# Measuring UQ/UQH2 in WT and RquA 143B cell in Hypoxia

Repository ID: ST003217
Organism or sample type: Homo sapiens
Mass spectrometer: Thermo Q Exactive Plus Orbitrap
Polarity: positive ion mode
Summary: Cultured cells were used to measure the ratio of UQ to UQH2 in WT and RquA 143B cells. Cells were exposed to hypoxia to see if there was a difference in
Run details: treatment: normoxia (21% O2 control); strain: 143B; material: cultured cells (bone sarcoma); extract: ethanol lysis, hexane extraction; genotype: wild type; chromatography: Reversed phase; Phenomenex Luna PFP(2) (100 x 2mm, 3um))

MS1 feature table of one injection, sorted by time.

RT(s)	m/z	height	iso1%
303	700.597	4.8e4	-
303	799.547	4.7e4	-
303	722.617	5.9e4	-
304	861.676	1.7e5	-
304	751.562	1.8e5	-
304	818.595	8.3e4	-
304	729.533	5.5e4	-
304	625.033	4.3e4	39
304	800.622	7.8e4	-
304	813.624	9.9e4	-
304	864.671	6.3e4	-
305	647.627	8.5e4	-
305	674.577	7.2e4	-
305	728.529	1.1e5	-
305	741.554	5.4e4	-
305	704.573	9.5e4	-
305	813.669	9.5e4	-
305	705.592	6.0e4	-
305	776.580	5.9e4	-
305	791.635	5.4e4	-
305	798.637	5.3e4	-
305	788.897	9.5e4	-
305	722.596	6.3e4	-
305	800.614	6.0e4	-
305	776.586	5.6e4	-
305	730.559	4.9e4	-
305	606.546	6.9e4	-
305	612.028	5.9e4	115
305	642.647	5.4e4	-
305	872.765	5.2e4	-
305	921.741	4.7e4	-
305	879.723	4.7e4	-
305	896.715	4.4e4	-
306	605.534	1.1e5	-
306	943.722	4.5e4	-
306	606.631	1.1e5	-
307	621.633	8.0e4	-
307	728.542	7.7e4	-
307	799.523	5.7e4	-
307	825.550	4.6e4	-
